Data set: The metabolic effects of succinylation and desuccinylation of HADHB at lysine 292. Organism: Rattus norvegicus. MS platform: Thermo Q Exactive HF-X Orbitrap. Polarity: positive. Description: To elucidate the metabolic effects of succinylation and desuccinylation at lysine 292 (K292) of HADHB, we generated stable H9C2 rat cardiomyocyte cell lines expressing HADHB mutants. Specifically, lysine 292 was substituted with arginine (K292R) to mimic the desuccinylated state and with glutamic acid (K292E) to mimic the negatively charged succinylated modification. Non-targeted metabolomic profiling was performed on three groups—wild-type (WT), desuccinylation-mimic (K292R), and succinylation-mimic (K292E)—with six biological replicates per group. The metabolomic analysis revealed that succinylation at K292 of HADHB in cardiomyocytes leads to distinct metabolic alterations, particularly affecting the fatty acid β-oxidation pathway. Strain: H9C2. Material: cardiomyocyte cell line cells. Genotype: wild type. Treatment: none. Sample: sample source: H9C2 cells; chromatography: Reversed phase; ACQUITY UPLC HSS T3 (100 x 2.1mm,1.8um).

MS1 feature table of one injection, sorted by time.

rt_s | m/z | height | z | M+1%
193 | 180.102 | 1.9e6 | - | -
193 | 390.563 | 1.7e6 | 3 | 54
193 | 435.001 | 1.4e6 | 2 | 49
193 | 506.784 | 1.4e6 | - | -
193 | 320.686 | 1.2e6 | - | -
193 | 489.515 | 1.1e6 | - | -
193 | 351.203 | 1.1e6 | - | -
193 | 573.722 | 1.1e6 | - | -
193 | 445.907 | 1.1e6 | - | -
193 | 435.251 | 9.2e5 | - | -
193 | 500.271 | 7.7e5 | - | -
194 | 579.307 | 5.4e6 | 2 | 56
194 | 265.176 | 4.3e6 | - | -
194 | 338.948 | 3.1e6 | - | -
194 | 478.265 | 1.6e6 | - | -
194 | 891.494 | 1.6e6 | - | -
194 | 519.282 | 1.2e6 | - | -
194 | 320.437 | 9.9e5 | - | -
194 | 94.546 | 8.7e5 | - | -
195 | 450.593 | 4.6e6 | 3 | 84
195 | 429.760 | 3.4e6 | 2 | 64
195 | 430.011 | 3.2e6 | - | -
195 | 344.009 | 3.1e6 | - | -
195 | 891.637 | 1.7e6 | - | -
195 | 891.782 | 1.5e6 | - | -
195 | 398.709 | 1.4e6 | - | -
195 | 521.753 | 1.2e6 | - | -
195 | 325.679 | 1.1e6 | - | -
195 | 675.386 | 1.0e6 | - | -
195 | 353.453 | 1.0e6 | - | -
195 | 295.896 | 1.0e6 | - | -
195 | 588.800 | 9.3e5 | - | -
195 | 493.278 | 8.6e5 | - | -
195 | 353.704 | 8.4e5 | - | -
195 | 241.110 | 5.2e6 | 2 | 29
195 | 880.357 | 2.8e6 | 1 | 54
195 | 481.212 | 2.6e6 | 1 | 29
195 | 891.924 | 1.8e6 | - | -
195 | 565.310 | 1.3e6 | - | -
195 | 507.287 | 9.6e5 | - | -
195 | 322.177 | 8.2e5 | - | -
196 | 116.107 | 2.6e6 | - | -
196 | 268.649 | 2.2e6 | 2 | 31
196 | 440.682 | 2.0e6 | 2 | 38
196 | 414.042 | 2.0e6 | - | -
196 | 506.019 | 1.7e6 | - | -
196 | 505.769 | 1.2e6 | 2 | 69
196 | 489.261 | 1.2e6 | - | -
196 | 335.126 | 1.2e6 | - | -
196 | 518.944 | 1.2e6 | - | -
196 | 620.883 | 1.0e6 | - | -
196 | 503.299 | 9.5e5 | - | -
196 | 560.293 | 9.5e5 | - | -
196 | 160.043 | 8.5e5 | - | -
196 | 491.007 | 7.9e5 | - | -
197 | 595.294 | 5.1e6 | 2 | 53
197 | 344.211 | 3.6e6 | - | -
197 | 120.056 | 2.8e6 | - | -
197 | 413.841 | 2.1e6 | - | -
197 | 197.079 | 8.7e5 | - | -
197 | 194.081 | 7.8e5 | - | -
198 | 459.281 | 7.0e6 | 1 | 21
198 | 481.262 | 5.5e6 | 1 | 25
198 | 497.237 | 3.0e6 | - | -
198 | 576.298 | 2.4e6 | - | -
198 | 575.798 | 1.9e6 | - | -
198 | 212.118 | 1.4e6 | - | -
198 | 471.931 | 1.4e6 | 3 | 90
198 | 743.415 | 1.1e6 | - | -
198 | 724.366 | 1.0e6 | - | -
198 | 478.592 | 1.0e6 | - | -
198 | 495.606 | 3.5e6 | 3 | 68
198 | 555.554 | 3.0e6 | 2 | 98
198 | 576.050 | 2.8e6 | 2 | 41
198 | 344.410 | 2.2e6 | - | -
198 | 418.718 | 1.1e6 | - | -
198 | 418.469 | 1.1e6 | - | -
198 | 525.110 | 9.6e5 | - | -
199 | 528.799 | 9.8e6 | 2 | 56
199 | 577.560 | 5.9e6 | - | -
199 | 577.315 | 3.7e6 | 2 | 93
199 | 555.807 | 3.5e6 | 2 | 35
199 | 359.196 | 1.9e6 | 2 | 64
199 | 359.448 | 1.9e6 | - | -
199 | 490.756 | 9.9e5 | - | -
199 | 611.572 | 9.4e5 | - | -
199 | 552.732 | 9.0e5 | - | -
199 | 575.317 | 8.7e5 | - | -
200 | 462.246 | 5.0e6 | 2 | 54
200 | 462.496 | 4.5e6 | 2 | 30
200 | 557.568 | 3.7e6 | - | -
200 | 514.789 | 2.0e6 | 2 | 72
200 | 578.068 | 1.6e6 | - | -
200 | 484.314 | 1.2e6 | - | -
200 | 536.807 | 1.1e6 | - | -
201 | 446.257 | 4.3e6 | - | -
201 | 446.858 | 2.6e6 | - | -
201 | 615.990 | 2.3e6 | 3 | 108
201 | 514.783 | 2.0e6 | 2 | 73
201 | 488.529 | 1.1e6 | - | -
201 | 463.255 | 8.3e5 | - | -
201 | 613.819 | 8.3e5 | - | -
201 | 391.719 | 6.8e6 | 2 | 43
201 | 111.117 | 6.5e6 | - | -
201 | 391.971 | 6.1e6 | - | -
201 | 188.128 | 5.4e6 | - | -
201 | 338.686 | 4.5e6 | 2 | 42
201 | 170.118 | 4.1e6 | - | -
201 | 142.123 | 2.8e6 | - | -
201 | 210.110 | 2.7e6 | - | -
201 | 530.773 | 2.3e6 | 2 | 68
201 | 680.056 | 2.2e6 | - | -
201 | 627.833 | 2.0e6 | 2 | 72
201 | 392.470 | 1.4e6 | - | -
201 | 375.430 | 1.3e6 | - | -
201 | 743.087 | 1.1e6 | - | -
201 | 433.035 | 9.7e5 | - | -
202 | 351.863 | 8.7e6 | 3 | 55
202 | 719.422 | 8.2e6 | 2 | 71
202 | 446.453 | 6.1e6 | - | -
202 | 679.050 | 5.2e6 | 3 | 132
202 | 446.656 | 4.5e6 | - | -
202 | 562.305 | 1.4e6 | - | -
202 | 521.959 | 1.2e6 | 3 | 128
202 | 611.321 | 1.1e6 | - | -
202 | 300.090 | 8.9e5 | - | -
202 | 470.159 | 8.7e5 | - | -
203 | 313.025 | 4.5e6 | - | -
203 | 557.817 | 4.2e6 | 2 | 51
203 | 610.313 | 3.9e6 | 3 | 74
203 | 558.070 | 3.5e6 | - | -
203 | 414.242 | 3.0e6 | 3 | 77
203 | 495.238 | 1.9e6 | - | -
203 | 431.223 | 1.6e6 | - | -
203 | 562.140 | 1.5e6 | - | -
203 | 579.324 | 1.3e6 | - | -
203 | 544.299 | 1.2e6 | - | -
203 | 317.195 | 7.9e5 | - | -
204 | 674.363 | 8.7e5 | - | -
204 | 733.431 | 8.9e6 | 2 | 58
204 | 503.306 | 3.2e6 | - | -
204 | 438.136 | 3.0e6 | - | -
204 | 559.321 | 2.8e6 | 2 | 55
204 | 381.101 | 2.6e6 | 2 | 44
204 | 613.321 | 2.3e6 | 3 | 81
204 | 245.186 | 2.2e6 | - | -
204 | 123.117 | 1.8e6 | - | -
204 | 616.661 | 1.4e6 | - | -
204 | 580.816 | 1.4e6 | - | -
204 | 505.945 | 1.3e6 | - | -
204 | 797.445 | 1.0e6 | - | -
204 | 717.860 | 9.8e5 | - | -
204 | 820.096 | 9.3e5 | - | -
204 | 104.031 | 7.9e5 | - | -
205 | 525.286 | 3.4e6 | 1 | 30
205 | 341.699 | 3.2e6 | 2 | 40
205 | 492.462 | 2.1e6 | - | -
205 | 586.320 | 2.0e6 | 3 | 85
205 | 615.326 | 2.0e6 | - | -
205 | 259.152 | 1.5e6 | - | -
205 | 605.922 | 1.4e6 | - | -
205 | 375.229 | 1.4e6 | - | -
205 | 174.113 | 1.3e6 | - | -
205 | 492.261 | 1.2e6 | - | -
205 | 802.448 | 1.2e6 | 3 | 122
205 | 615.578 | 1.2e6 | - | -
205 | 615.078 | 9.3e5 | - | -
206 | 312.858 | 4.6e6 | - | -
206 | 555.322 | 4.5e6 | 2 | 60
206 | 298.108 | 2.3e6 | - | -
206 | 258.115 | 2.2e6 | - | -
206 | 492.664 | 1.7e6 | - | -
206 | 486.265 | 1.4e6 | - | -
206 | 230.121 | 1.2e6 | - | -
206 | 460.017 | 8.2e5 | - | -
207 | 341.950 | 2.0e6 | - | -
207 | 579.548 | 1.5e6 | - | -
207 | 481.211 | 1.2e6 | - | -
207 | 464.206 | 1.0e6 | - | -
207 | 273.132 | 1.0e6 | - | -
207 | 196.095 | 9.0e5 | - | -
207 | 384.536 | 7.9e5 | - | -
207 | 579.801 | 2.1e6 | - | -
207 | 112.076 | 1.9e6 | - | -
207 | 585.295 | 1.6e6 | - | -
207 | 241.109 | 1.4e6 | - | -
207 | 472.030 | 1.2e6 | - | -
207 | 142.086 | 1.2e6 | - | -
207 | 151.032 | 1.1e6 | - | -
207 | 680.858 | 1.0e6 | - | -
207 | 586.994 | 9.7e5 | - | -
208 | 199.095 | 3.3e6 | - | -
208 | 609.849 | 2.4e6 | - | -
208 | 599.930 | 2.0e6 | 3 | 97
208 | 631.089 | 1.8e6 | - | -
208 | 260.186 | 1.7e6 | - | -
208 | 671.591 | 1.7e6 | 2 | 50
208 | 414.211 | 1.5e6 | 3 | 90
208 | 617.946 | 1.5e6 | - | -
208 | 199.133 | 1.0e6 | - | -
208 | 138.055 | 9.8e5 | - | -
208 | 672.347 | 9.0e5 | - | -
208 | 458.105 | 8.4e5 | - | -
208 | 537.781 | 8.1e5 | - | -
209 | 407.201 | 8.2e6 | 2 | 47
209 | 514.286 | 3.3e6 | 3 | 102
209 | 350.208 | 1.7e6 | - | -
209 | 313.361 | 1.5e6 | - | -
209 | 826.373 | 1.5e6 | - | -
209 | 630.835 | 1.3e6 | 2 | 87
209 | 472.279 | 1.2e6 | - | -
209 | 111.519 | 9.3e5 | - | -
209 | 269.136 | 8.6e5 | - | -
209 | 206.992 | 8.0e5 | - | -
210 | 529.288 | 5.7e6 | 2 | 56
210 | 586.309 | 2.2e6 | - | -
210 | 335.106 | 2.1e6 | - | -
210 | 558.453 | 1.8e6 | - | -
210 | 837.750 | 1.7e6 | 3 | 127
210 | 597.312 | 1.6e6 | - | -
210 | 586.468 | 1.2e6 | - | -
210 | 268.452 | 9.6e5 | - | -
210 | 239.125 | 8.8e5 | - | -
210 | 651.027 | 8.4e5 | - | -
210 | 251.047 | 8.4e5 | - | -
210 | 522.293 | 8.3e5 | - | -
210 | 452.727 | 8.0e5 | - | -
210 | 366.723 | 7.9e5 | - | -
210 | 395.224 | 7.4e6 | 2 | 47
210 | 395.473 | 7.0e6 | 2 | 29
210 | 387.143 | 2.2e6 | - | -
210 | 255.120 | 2.0e6 | - | -
210 | 441.089 | 1.6e6 | - | -
210 | 526.627 | 1.5e6 | - | -
210 | 354.705 | 1.2e6 | - | -
210 | 149.117 | 1.2e6 | - | -
211 | 564.358 | 7.6e6 | 1 | 24
211 | 423.233 | 3.8e6 | 2 | 32
211 | 468.265 | 2.7e6 | 2 | 49
211 | 558.313 | 2.2e6 | - | -
211 | 500.277 | 2.2e6 | 3 | 62
211 | 290.143 | 2.1e6 | - | -
211 | 547.332 | 1.4e6 | - | -
211 | 332.218 | 1.3e6 | - | -
211 | 510.156 | 1.1e6 | - | -
211 | 651.196 | 1.0e6 | 3 | 124
211 | 239.090 | 8.9e5 | - | -
211 | 372.258 | 8.6e5 | - | -
212 | 533.303 | 5.4e6 | 3 | 88
212 | 726.434 | 2.6e6 | 2 | 94
212 | 530.289 | 1.7e6 | - | -
212 | 534.304 | 1.2e6 | - | -
212 | 569.313 | 1.2e6 | - | -
212 | 112.520 | 8.8e5 | - | -
213 | 683.720 | 4.1e6 | 3 | 127
213 | 640.327 | 2.2e6 | 2 | 52
213 | 558.064 | 2.0e6 | - | -
213 | 583.052 | 2.0e6 | 2 | 90
213 | 708.405 | 1.8e6 | 2 | 68
213 | 580.304 | 1.7e6 | 2 | 47
213 | 865.979 | 1.4e6 | - | -
213 | 632.546 | 1.0e6 | - | -
213 | 588.808 | 8.7e5 | - | -
213 | 798.909 | 8.4e5 | - | -
213 | 160.043 | 4.6e6 | - | -
213 | 375.100 | 3.0e6 | 1 | 26
213 | 583.302 | 2.1e6 | - | -
213 | 557.810 | 2.1e6 | - | -
213 | 439.840 | 1.7e6 | - | -
213 | 114.038 | 1.4e6 | - | -
213 | 623.298 | 1.4e6 | - | -
213 | 552.251 | 1.0e6 | - | -
213 | 88.277 | 8.2e5 | - | -
213 | 177.112 | 8.0e5 | - | -
214 | 549.807 | 5.5e6 | 2 | 65
214 | 525.614 | 2.6e6 | 3 | 62
214 | 706.125 | 2.3e6 | - | -
214 | 585.648 | 2.0e6 | 3 | 108
214 | 604.812 | 2.0e6 | 2 | 86
214 | 507.265 | 1.7e6 | - | -
214 | 696.355 | 1.4e6 | - | -
214 | 152.016 | 1.2e6 | - | -
214 | 702.774 | 1.2e6 | - | -
214 | 726.716 | 1.1e6 | 3 | 141
214 | 777.438 | 1.0e6 | 2 | 142
214 | 502.954 | 9.4e5 | - | -
214 | 540.954 | 8.8e5 | - | -
214 | 128.053 | 8.0e5 | - | -
215 | 740.436 | 2.8e6 | 2 | 82
215 | 705.872 | 2.6e6 | 2 | 71
215 | 316.224 | 2.2e6 | - | -
215 | 439.438 | 1.8e6 | - | -
215 | 658.365 | 1.7e6 | - | -
215 | 359.134 | 1.6e6 | - | -
215 | 313.193 | 1.5e6 | - | -
215 | 604.371 | 1.3e6 | - | -
215 | 356.535 | 1.2e6 | - | -
215 | 688.367 | 9.9e5 | - | -
215 | 618.829 | 9.0e5 | - | -
215 | 416.095 | 9.0e5 | - | -
215 | 124.039 | 8.9e5 | - | -
215 | 271.115 | 8.2e5 | - | -
216 | 670.169 | 7.3e6 | - | -
216 | 669.567 | 6.4e6 | 1 | 26
216 | 670.369 | 4.4e6 | - | -
216 | 585.815 | 3.3e6 | - | -
216 | 439.636 | 1.9e6 | - | -
216 | 155.118 | 1.7e6 | - | -
216 | 593.312 | 1.6e6 | - | -
216 | 403.250 | 1.4e6 | - | -
216 | 837.199 | 1.4e6 | - | -
216 | 303.177 | 1.3e6 | - | -
216 | 281.195 | 1.2e6 | - | -
216 | 669.967 | 9.7e6 | - | -
216 | 309.181 | 4.9e6 | 1 | 21
216 | 634.867 | 2.4e6 | 2 | 83
216 | 404.222 | 1.3e6 | - | -
216 | 519.962 | 1.2e6 | - | -
216 | 506.216 | 1.1e6 | - | -
216 | 552.398 | 1.1e6 | - | -
216 | 576.310 | 1.0e6 | - | -
216 | 539.970 | 9.4e5 | 3 | 91
217 | 272.132 | 3.7e6 | 1 | 25
217 | 608.386 | 2.6e6 | - | -
217 | 528.634 | 2.0e6 | 3 | 70
217 | 403.720 | 1.5e6 | - | -
217 | 257.103 | 1.5e6 | - | -
217 | 407.894 | 1.4e6 | 3 | 65
217 | 657.927 | 9.4e5 | - | -
217 | 211.133 | 8.7e5 | - | -
217 | 530.781 | 8.5e5 | - | -
217 | 612.181 | 8.4e5 | - | -
217 | 767.744 | 8.1e5 | - | -
218 | 625.106 | 2.5e6 | - | -
218 | 709.042 | 1.7e6 | 3 | 183
218 | 625.305 | 1.7e6 | - | -
218 | 403.970 | 1.6e6 | - | -
218 | 836.954 | 1.4e6 | - | -
218 | 624.705 | 1.4e6 | - | -
218 | 424.825 | 1.2e6 | - | -
219 | 123.081 | 4.1e6 | - | -
219 | 624.905 | 2.5e6 | - | -
219 | 672.367 | 2.1e6 | 1 | 49
219 | 672.976 | 2.0e6 | - | -
219 | 495.281 | 1.9e6 | - | -
219 | 398.979 | 1.4e6 | - | -
219 | 709.641 | 9.6e5 | - | -
219 | 614.325 | 8.6e5 | - | -
219 | 655.384 | 3.6e6 | 2 | 55
219 | 654.894 | 3.0e6 | - | -
219 | 672.571 | 2.9e6 | - | -
219 | 672.769 | 2.6e6 | - | -
219 | 319.132 | 2.0e6 | - | -
219 | 588.149 | 1.9e6 | - | -
219 | 155.107 | 1.9e6 | - | -
219 | 398.727 | 1.6e6 | - | -
219 | 877.446 | 1.6e6 | 2 | 78
219 | 587.982 | 1.1e6 | 3 | 150
219 | 586.804 | 8.8e5 | - | -
220 | 436.174 | 6.9e6 | 1 | 22
220 | 187.045 | 2.0e6 | - | -
220 | 427.900 | 1.9e6 | 3 | 97
220 | 521.295 | 1.4e6 | - | -
220 | 746.862 | 1.2e6 | 2 | 83
221 | 375.212 | 1.3e6 | - | -
221 | 137.060 | 9.1e5 | - | -
222 | 538.311 | 1.2e6 | 3 | 110
222 | 594.197 | 8.6e5 | - | -
222 | 172.133 | 8.0e6 | 1 | 9
222 | 809.426 | 4.4e6 | - | -
222 | 809.624 | 4.0e6 | - | -
222 | 194.116 | 3.2e6 | - | -
222 | 599.828 | 2.0e6 | - | -
222 | 562.330 | 1.8e6 | 2 | 79
222 | 809.820 | 1.8e6 | - | -
222 | 683.891 | 1.7e6 | - | -
222 | 678.935 | 1.2e6 | - | -
222 | 652.412 | 9.7e5 | - | -
222 | 313.360 | 9.0e5 | - | -
222 | 603.320 | 8.8e5 | - | -
223 | 809.228 | 4.8e6 | - | -
223 | 523.302 | 2.1e6 | 3 | 64
223 | 536.299 | 1.1e6 | - | -
223 | 523.963 | 1.0e6 | - | -
223 | 809.018 | 1.0e6 | - | -
223 | 153.055 | 9.5e5 | - | -
224 | 530.283 | 5.8e6 | 3 | 95
224 | 447.687 | 1.6e6 | 2 | 50
224 | 345.119 | 1.1e6 | - | -
224 | 623.332 | 1.1e6 | - | -
224 | 257.132 | 1.0e6 | - | -
225 | 478.183 | 1.7e6 | - | -
225 | 812.027 | 1.6e6 | - | -
225 | 182.191 | 8.6e5 | - | -
225 | 600.325 | 3.8e6 | 2 | 42
225 | 804.933 | 2.7e6 | - | -
225 | 623.835 | 1.9e6 | 2 | 76
225 | 804.674 | 1.8e6 | 2 | 128
225 | 590.486 | 1.7e6 | 3 | 92
225 | 594.322 | 1.5e6 | - | -
